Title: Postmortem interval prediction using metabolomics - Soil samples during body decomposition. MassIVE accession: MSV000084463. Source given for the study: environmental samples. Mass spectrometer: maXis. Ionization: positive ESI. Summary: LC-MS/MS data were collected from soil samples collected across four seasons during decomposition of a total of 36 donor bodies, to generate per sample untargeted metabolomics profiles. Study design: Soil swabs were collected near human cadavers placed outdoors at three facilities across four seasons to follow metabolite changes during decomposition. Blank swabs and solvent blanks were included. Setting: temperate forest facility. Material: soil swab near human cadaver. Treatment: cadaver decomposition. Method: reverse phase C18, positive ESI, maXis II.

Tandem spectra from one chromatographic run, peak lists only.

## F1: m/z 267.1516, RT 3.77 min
- +++ (20-100%): 267.1541
- ++ (5-20%): 265.1348, 251.1331, 149.1014, 211.1166, 191.1596, 250.1058, 215.1787, 97.0665, 204.0876, 249.1460, 251.1633, 205.1812, 239.1365

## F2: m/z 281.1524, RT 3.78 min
- +++ (20-100%): 281.1490, 211.0707
- ++ (5-20%): 225.0941, 212.0714, 199.0748, 226.0838, 263.1489, 264.1212, 263.1660, 265.2551, 235.1531, 97.1009, 81.0691, 247.2438, 197.0407, 161.1205, 185.1477, 181.0677

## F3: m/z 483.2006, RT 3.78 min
- +++ (20-100%): 483.1979
- ++ (5-20%): 481.1965, 481.2480, 269.1345, 481.1646, 438.2167, 445.2525, 389.9545, 318.1087, 168.1405, 211.0956, 291.1614, 325.2046, 191.1444, 239.0727
- + (0-5%): 391.0757, 163.0484, 427.2787

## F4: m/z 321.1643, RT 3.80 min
- +++ (20-100%): 321.1660, 319.1221
- ++ (5-20%): 319.1598, 261.1105, 119.0851, 175.0798, 203.0052, 172.9821, 280.1915, 285.2050, 125.1024, 203.0682, 107.0827, 219.0886, 275.1107, 274.1082, 133.0942, 281.0764

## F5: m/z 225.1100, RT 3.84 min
- +++ (20-100%): 225.1106, 161.0981, 179.1106, 99.0829, 185.0991
- ++ (5-20%): 191.0945, 123.0190, 209.1505, 131.0821, 151.1055, 121.1330

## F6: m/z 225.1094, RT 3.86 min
- +++ (20-100%): 225.1064
- ++ (5-20%): 182.0391, 209.1044, 167.1021, 125.0932, 119.0851, 107.0296, 123.0820, 124.0795, 206.0829, 189.1636, 207.0975, 221.0693
- + (0-5%): 175.1617

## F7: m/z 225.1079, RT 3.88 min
- +++ (20-100%): 225.1095
- ++ (5-20%): 207.1449, 212.0317, 165.1259, 133.1002, 215.0652, 182.9436
- + (0-5%): 148.8994, 167.1350

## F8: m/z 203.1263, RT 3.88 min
- +++ (20-100%): 203.1250, 125.1000, 160.1248, 97.0976
- ++ (5-20%): 179.0052, 141.0552, 115.0719, 135.0742, 171.0982, 189.1146

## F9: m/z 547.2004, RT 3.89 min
- +++ (20-100%): 337.1086, 338.1121
- ++ (5-20%): 338.0862, 233.0787, 233.0646
- + (0-5%): 337.1587, 337.0017, 545.3141, 307.1478, 233.0385, 335.0980, 435.2017, 338.0114, 195.0954, 152.0998, 392.2365, 250.9918, 139.1091

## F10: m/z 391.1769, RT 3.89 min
- +++ (20-100%): 389.1942, 373.2221, 245.1363, 373.1686, 217.1480, 212.0136, 285.1247, 93.0676, 277.1364, 317.1736, 374.2243, 227.1312, 193.1165, 203.1093, 217.0795, 185.0833, 203.0727, 203.1360

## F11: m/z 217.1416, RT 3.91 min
- +++ (20-100%): 217.1396, 105.0322
- ++ (5-20%): 107.0866, 180.1445, 197.0279

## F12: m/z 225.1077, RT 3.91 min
- +++ (20-100%): 209.1502, 112.0693, 207.1239, 131.0810, 200.9764, 148.1246, 164.0203, 223.0446, 209.0547, 209.0961, 125.1015
- ++ (5-20%): 207.1663

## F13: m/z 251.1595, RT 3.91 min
- +++ (20-100%): 251.1567, 209.1220
- ++ (5-20%): 105.0304, 223.1235, 245.1145, 215.1427, 233.1778, 247.0690, 114.1136
- + (0-5%): 207.1032

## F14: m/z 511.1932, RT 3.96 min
- +++ (20-100%): 511.1884, 314.0958, 509.3007
- ++ (5-20%): 261.0911, 271.0950, 337.1031, 208.0654, 221.0328, 307.1521, 319.1473, 209.1047, 479.1531, 159.0806, 509.2006, 291.1237, 415.1815, 211.1341, 341.1769

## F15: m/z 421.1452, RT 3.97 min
- +++ (20-100%): 421.1462
- ++ (5-20%): 419.2412, 269.1768
- + (0-5%): 248.1703, 196.1282, 269.1460, 261.1152, 249.1236, 89.0475, 180.9947, 141.0682, 109.0647, 259.0999, 289.0785, 341.1841, 419.1361, 365.1113, 171.2045

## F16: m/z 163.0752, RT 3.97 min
- +++ (20-100%): 163.0729, 105.0332

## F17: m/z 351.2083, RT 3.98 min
- +++ (20-100%): 349.2007
- ++ (5-20%): 349.1468, 195.0982, 225.0735, 291.0692, 310.0728, 291.1100, 269.1972, 291.1883, 215.0232, 341.2275, 123.1105, 207.1323, 219.1390, 259.2054, 294.2622, 89.0257, 291.1526

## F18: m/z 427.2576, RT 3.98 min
- +++ (20-100%): 425.2005, 77.8768, 269.1075, 163.1080, 323.2655, 425.2532, 149.0894, 195.0889, 99.0380, 395.1223, 347.1989, 163.0569, 177.0529, 209.1150, 228.1353, 197.0124, 267.0820, 305.1799

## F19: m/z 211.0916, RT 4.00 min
- +++ (20-100%): 149.0635
- ++ (5-20%): 180.0751, 105.0293, 183.1308, 101.0638, 149.0307, 171.1056, 186.9968, 193.1265, 193.2030
- + (0-5%): 106.0382

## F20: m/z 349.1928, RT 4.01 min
- +++ (20-100%): 349.1980, 231.0578
- ++ (5-20%): 105.0351, 347.2391, 347.1799, 315.1101, 162.1187, 275.1891, 277.2346, 291.1614, 99.0434, 160.9928, 313.1901, 147.0811, 109.0946, 223.0777, 347.1261, 105.0655

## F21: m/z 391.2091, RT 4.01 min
- +++ (20-100%): 391.2121
- ++ (5-20%): 209.1085, 389.2053, 227.1858, 95.0847, 228.1180, 275.0952, 235.0698, 293.1539, 151.1144, 175.0419, 329.1395, 215.0203, 149.1008, 115.1115, 168.0361, 374.2158, 217.1444

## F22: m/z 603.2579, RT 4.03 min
- +++ (20-100%): 365.1322, 261.1103
- ++ (5-20%): 366.1389, 367.1280
- + (0-5%): 363.1614, 366.0856

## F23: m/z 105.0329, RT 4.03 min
- +++ (20-100%): 105.0321
- ++ (5-20%): 104.7757, 105.0658

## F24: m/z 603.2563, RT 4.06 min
- +++ (20-100%): 365.1341, 366.1395, 261.1053
- + (0-5%): 367.1498, 366.1060, 363.1682, 262.1118

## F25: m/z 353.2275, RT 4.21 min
- +++ (20-100%): 353.2244, 351.2123
- ++ (5-20%): 223.0428, 317.1459, 149.0659, 316.2044
- + (0-5%): 225.1274, 95.0473, 134.9689, 191.1489, 243.1976, 151.0791, 196.9951, 222.0402, 324.9993, 307.1566, 195.0747, 221.9708

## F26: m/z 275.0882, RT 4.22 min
- +++ (20-100%): 203.1855, 95.0205, 205.0966, 234.0268, 157.0833, 199.0995, 175.0950, 224.9846, 259.0513, 273.0610, 234.0773, 96.0933
- ++ (5-20%): 163.0584

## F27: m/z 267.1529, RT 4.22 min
- +++ (20-100%): 267.1516
- ++ (5-20%): 249.0710, 124.1066, 105.0736, 105.0398, 250.1509, 206.1272, 95.0771, 193.8174, 137.0510, 197.0818, 213.1127, 249.1405, 189.1211, 157.0069, 222.1964, 173.0864, 138.0594

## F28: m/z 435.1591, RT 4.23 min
- +++ (20-100%): 435.1613
- ++ (5-20%): 433.2359
- + (0-5%): 235.1248, 417.2005, 377.1483, 415.2331, 293.1299, 335.1398, 263.0931, 149.0587, 317.1379, 349.1486, 106.0182, 269.0235, 106.0834, 154.0922, 164.0849, 189.1109

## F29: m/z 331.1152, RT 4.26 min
- +++ (20-100%): 149.0577, 331.1160
- ++ (5-20%): 149.0235, 132.0963, 315.1358, 93.0712, 150.0663, 329.2203, 313.2021, 167.0458, 171.1022, 294.2115, 150.0496, 105.0350, 277.2223, 123.0811, 329.1856, 213.0760

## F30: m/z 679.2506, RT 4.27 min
- +++ (20-100%): 365.1329, 337.1009, 366.1374
- ++ (5-20%): 338.1078, 367.1437
- + (0-5%): 365.1934, 351.1957

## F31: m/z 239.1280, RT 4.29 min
- +++ (20-100%): 163.0731, 239.1243, 105.0321
- ++ (5-20%): 117.0909, 164.0755, 106.0262, 205.1931, 157.0199, 179.0973, 223.1708, 111.0794, 153.0145, 222.1585, 155.9865
- + (0-5%): 164.1629

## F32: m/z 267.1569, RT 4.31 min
- +++ (20-100%): 267.1548
- ++ (5-20%): 83.0597, 141.0973, 249.1736, 207.0729, 265.1920, 149.0989, 213.1285, 224.1279, 244.0470, 245.0366, 245.0936, 181.0192, 251.1951, 251.1630

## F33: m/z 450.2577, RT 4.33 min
- +++ (20-100%): 227.1232, 415.2314, 245.1331, 416.2343, 189.1135, 397.2252, 228.1317
- ++ (5-20%): 450.2617, 171.0933, 189.0856, 246.1556, 415.1422, 125.0820, 448.2300, 433.2278, 301.1006, 398.2310, 333.0584

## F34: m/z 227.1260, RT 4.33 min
- +++ (20-100%): 193.1003, 97.1038, 107.0666, 109.0615, 105.0354, 212.8313, 98.1082, 193.0808, 211.0976, 97.0713, 209.1045
- ++ (5-20%): 150.0646

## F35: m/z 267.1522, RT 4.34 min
- +++ (20-100%): 267.1517
- ++ (5-20%): 196.0885, 249.1108, 250.0491, 215.0262, 163.1100, 249.1530, 125.0977, 213.1126, 189.1254, 98.1058, 119.0750, 245.0715, 265.1352
- + (0-5%): 236.1163

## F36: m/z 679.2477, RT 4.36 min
- +++ (20-100%): 365.1335, 337.1009, 366.1357
- ++ (5-20%): 338.1137, 367.1355, 366.0625, 351.2150
- + (0-5%): 338.0735, 365.0448

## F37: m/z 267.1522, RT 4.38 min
- +++ (20-100%): 267.1516, 249.1419, 105.0313, 167.1131, 231.1228
- ++ (5-20%): 170.1106, 251.1256, 96.0935, 248.2423, 245.0352, 85.0857, 209.1413, 250.1483, 231.2222, 262.0898, 247.2389, 251.1577, 257.0715

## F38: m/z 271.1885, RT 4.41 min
- +++ (20-100%): 271.1862
- ++ (5-20%): 253.1436, 182.0831, 252.1902, 253.1718, 165.1393, 183.1383, 211.1253, 247.0843, 109.0929, 255.1670, 155.1040, 217.1965, 235.1994, 237.1398, 251.1920, 189.0476, 260.9996

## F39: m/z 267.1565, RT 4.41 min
- +++ (20-100%): 267.1554, 165.0882
- ++ (5-20%): 249.2007, 250.1849, 99.0424, 239.1533, 167.1075, 167.0794, 259.0503, 166.0890, 95.0738, 175.1484, 259.0993, 245.1045, 199.1314, 244.0536, 81.0696, 220.1732

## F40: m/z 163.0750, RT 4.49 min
- +++ (20-100%): 105.0350, 163.0721, 106.0323, 108.0874

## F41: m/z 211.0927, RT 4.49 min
- +++ (20-100%): 149.0607, 211.0912, 105.0298, 149.0334
- ++ (5-20%): 163.0766, 123.0448, 193.1245, 175.1519

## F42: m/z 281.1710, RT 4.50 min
- +++ (20-100%): 281.1696
- ++ (5-20%): 263.1676, 265.2393, 147.1894, 139.0703, 111.0858, 247.2293, 265.1436, 211.0626, 137.0792, 193.1651, 95.0779, 175.1225, 279.0885, 225.0949, 125.0917, 237.1871, 265.2042

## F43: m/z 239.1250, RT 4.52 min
- +++ (20-100%): 163.0700, 239.1222, 123.0783, 135.0741, 227.1421
- ++ (5-20%): 163.1182, 223.1315, 223.1764, 205.1537, 187.1549, 105.0355, 135.1112, 164.0756, 175.1234, 211.1864, 124.9245, 211.0605
- + (0-5%): 125.0899

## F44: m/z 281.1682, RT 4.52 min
- +++ (20-100%): 281.1677, 109.0726, 135.1161, 99.0779, 179.0123, 263.1607
- ++ (5-20%): 95.0265, 225.0936, 279.0476, 95.0836, 279.1491, 211.0788, 213.1522, 222.1253, 265.1335, 221.0385, 137.1162, 183.0754

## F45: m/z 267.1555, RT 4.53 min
- +++ (20-100%): 267.1552, 85.0984, 233.1824, 249.1596
- ++ (5-20%): 109.0952, 195.0803, 191.1373, 220.0920, 249.2007, 123.0466, 189.1217, 183.0911, 251.2029, 249.1281, 257.1053

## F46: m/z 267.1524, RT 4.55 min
- +++ (20-100%): 267.1528
- ++ (5-20%): 251.2044, 98.1077, 249.1458, 108.0547, 251.1262, 111.1185, 193.1023, 225.0648, 151.0596, 234.1501, 191.1132, 265.2093, 97.0542, 203.0819, 249.1858

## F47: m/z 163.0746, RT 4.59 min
- +++ (20-100%): 163.0724, 105.0308
- ++ (5-20%): 120.0924

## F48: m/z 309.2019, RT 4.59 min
- +++ (20-100%): 307.1928, 291.1870, 165.0204, 293.1868, 135.0661, 175.0740, 193.1114, 201.0259, 99.0434, 157.0797, 268.1281, 196.1731, 207.1407, 289.9615, 225.1122, 292.1811, 307.1503, 169.0864

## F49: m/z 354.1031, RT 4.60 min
- +++ (20-100%): 354.1016, 133.0820, 352.2224, 265.1424, 279.1920, 109.1019, 211.1000, 253.9810, 335.2062
- ++ (5-20%): 171.0978, 284.9344, 293.1785, 93.0732, 219.0838, 195.1071, 319.1445, 305.1272, 177.0867

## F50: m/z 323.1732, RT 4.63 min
- +++ (20-100%): 135.0718, 154.1018, 208.1317, 191.0944, 151.0415, 219.1176, 219.0899, 226.1517, 217.1223, 239.9864, 248.1590, 281.1804, 190.0741, 263.2227, 131.1002, 306.2027, 265.2591, 281.2405

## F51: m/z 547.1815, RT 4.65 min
- +++ (20-100%): 337.1051
- ++ (5-20%): 338.1155, 233.0755, 337.0436, 545.3497, 184.1002, 491.2595, 279.0553, 544.3724, 526.0326, 339.1115
- + (0-5%): 307.1502, 221.1531, 310.0492, 101.0542, 143.1056, 230.1043, 321.1065

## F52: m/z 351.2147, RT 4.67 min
- +++ (20-100%): 349.1997, 349.1725, 166.0627, 123.0481, 279.1613, 153.0764, 221.1224, 333.2995, 185.1314, 349.1447, 251.1533, 193.0891, 251.0880, 335.2334, 223.1197
- ++ (5-20%): 267.0535, 333.2141, 165.0405

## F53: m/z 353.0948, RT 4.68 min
- +++ (20-100%): 353.0937
- ++ (5-20%): 351.2195, 351.1617, 222.0511, 189.1289, 315.1784
- + (0-5%): 241.1116, 169.0431, 224.7897, 259.2010, 228.9736, 191.1503, 168.0838, 189.1698, 283.1481, 190.0330, 171.0788, 182.0957

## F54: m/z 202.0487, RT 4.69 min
- +++ (20-100%): 202.0495
- ++ (5-20%): 113.1020, 178.9530, 141.0845
- + (0-5%): 128.9957

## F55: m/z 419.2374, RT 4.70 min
- +++ (20-100%): 419.2386, 245.1418, 417.2661, 399.2358
- ++ (5-20%): 401.2230, 417.2267, 367.2125, 339.2473, 287.0879, 131.0701, 349.1620, 262.1094, 277.1257, 151.1095, 400.2533, 207.1175, 281.2054, 279.1086

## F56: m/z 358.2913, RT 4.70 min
- +++ (20-100%): 358.2924, 163.0756
- ++ (5-20%): 105.0379
- + (0-5%): 356.2510, 139.1085, 325.2018, 341.1783, 97.0645, 343.0396, 153.1211, 312.2484, 246.0649, 131.0805, 149.1353, 143.1147, 356.2819, 135.1159, 340.2746

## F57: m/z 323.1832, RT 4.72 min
- +++ (20-100%): 323.1847, 321.1542, 99.0829, 283.2555, 95.0790, 305.1233, 289.1430, 201.0848
- ++ (5-20%): 165.0869, 279.1688, 200.9825, 161.0892, 195.0641, 167.1393, 321.2308, 263.0715, 281.1827, 189.1102

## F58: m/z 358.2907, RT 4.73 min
- +++ (20-100%): 163.0745, 358.2919, 105.0368
- ++ (5-20%): 151.0793, 356.2352, 222.0922, 197.1058, 273.1843, 236.1318, 340.2323, 121.0187, 324.1845, 245.0572, 105.0022, 248.2276, 225.1139, 249.2408, 262.0580

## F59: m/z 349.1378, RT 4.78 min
- +++ (20-100%): 349.1393, 347.1726
- ++ (5-20%): 207.1364, 333.1907, 267.1013, 317.1636, 163.0630, 109.0706, 181.0538, 231.0735, 211.0487, 97.0612, 237.0974, 278.2143, 221.1244, 152.0375, 285.1441, 331.1698

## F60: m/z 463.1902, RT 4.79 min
- +++ (20-100%): 463.1881, 241.1389
- ++ (5-20%): 347.1628, 347.0742, 309.1219, 425.1475, 177.1557, 233.0706, 179.0711, 174.0939, 165.0979, 445.2536, 281.0823, 289.2069, 95.0851, 197.2024, 153.1039, 262.1398

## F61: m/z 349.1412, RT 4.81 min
- +++ (20-100%): 349.1452, 347.1908
- ++ (5-20%): 333.1997, 347.1505, 279.2359, 314.1709, 185.0082, 191.1008, 141.0932, 197.0845, 335.1194, 183.0988, 175.0691, 225.0833, 247.0708, 181.1222, 177.1581, 312.2421

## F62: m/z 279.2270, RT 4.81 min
- +++ (20-100%): 261.2144, 83.0738, 149.0098, 139.0331, 195.1154, 121.0631, 131.0814, 123.0797, 95.0869, 263.1474, 121.1074, 99.0858, 181.1229, 177.1309, 107.0480, 215.0935, 243.1593, 235.0958

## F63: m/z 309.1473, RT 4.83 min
- +++ (20-100%): 309.1474
- ++ (5-20%): 307.1907, 162.0650, 247.1974, 107.0880, 157.0396, 123.0414, 235.0717, 193.0888, 153.0584, 293.2090, 227.0490, 229.0761, 235.0483, 237.1151, 298.1667, 213.1516, 142.0477

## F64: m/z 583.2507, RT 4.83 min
- +++ (20-100%): 337.1064, 338.1034
- ++ (5-20%): 335.1915, 581.2784, 581.3596, 269.1451, 581.2086, 269.1328
- + (0-5%): 267.1530, 337.2322, 337.0370, 124.0441, 328.1790, 365.2308, 365.1817, 323.2058, 281.0766, 219.2015

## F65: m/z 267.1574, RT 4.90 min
- +++ (20-100%): 163.0799, 213.1144, 248.1386, 251.1677, 105.0333, 249.1382, 223.1685, 174.0480, 221.1482, 139.0792, 107.0804, 249.2126, 251.1157, 152.0937, 265.2141, 250.1546, 239.1386

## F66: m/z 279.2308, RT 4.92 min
- +++ (20-100%): 279.2277, 163.1170, 153.1117, 261.2157, 127.1094, 165.0905
- ++ (5-20%): 234.1802, 134.0987, 143.1042, 233.1293, 167.0936, 233.2264, 157.0995, 167.1171, 154.0582, 162.0990, 181.1583, 145.0498

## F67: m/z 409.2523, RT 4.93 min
- +++ (20-100%): 409.2523, 265.1342, 351.1642, 209.1338, 393.2585, 293.1877, 196.0904, 111.0546, 199.1272, 248.1364, 234.1583
- ++ (5-20%): 126.0527, 395.2695, 179.0686, 311.1125, 386.1613, 375.2701, 391.2112

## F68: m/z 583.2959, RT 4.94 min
- +++ (20-100%): 583.3046
- ++ (5-20%): 409.2301, 581.3055, 581.3448, 337.1027, 267.1555, 396.2007
- + (0-5%): 245.1352, 227.1368, 267.1317, 395.1657, 211.0912, 179.1120, 423.2016, 334.1638, 229.1100, 373.1849, 279.1328

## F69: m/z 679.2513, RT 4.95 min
- +++ (20-100%): 365.1342, 337.1021, 366.1399
- ++ (5-20%): 338.1083, 367.1378, 366.0707, 335.2119
- + (0-5%): 351.2174, 365.0518, 367.1666, 243.0875, 363.2008, 337.0102

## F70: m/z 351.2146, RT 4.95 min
- +++ (20-100%): 349.2084, 349.1667, 151.1006, 295.0768, 180.7865, 349.2350, 205.1611, 159.1045, 333.2971, 160.0885, 349.0287, 263.1810, 296.1950, 105.0722, 191.1103, 263.1431, 107.0777, 125.0880

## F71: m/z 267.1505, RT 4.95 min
- +++ (20-100%): 209.0936, 249.1546, 163.0952, 251.1977, 265.1420, 164.1134, 177.1536, 188.0981

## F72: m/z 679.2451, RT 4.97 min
- +++ (20-100%): 365.1334, 337.1046, 366.1364
- ++ (5-20%): 338.1137
- + (0-5%): 367.1431, 363.1682, 677.3502, 367.1771

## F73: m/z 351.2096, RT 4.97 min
- +++ (20-100%): 351.2094, 349.1961
- ++ (5-20%): 291.0994, 151.0462, 265.0918, 249.1420, 349.2309, 173.0921, 257.1355, 125.0987, 190.0940, 191.0674, 197.1171, 335.2559, 221.1184, 308.1599, 140.0391, 187.0684

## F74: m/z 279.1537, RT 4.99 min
- +++ (20-100%): 279.1520, 261.2143, 95.0854
- ++ (5-20%): 175.1509, 245.2349, 107.0855, 205.1488, 261.1870, 243.2179, 259.2159, 159.1162, 243.0604, 258.0654, 152.0636, 153.0514, 191.0870, 109.1038, 190.0843
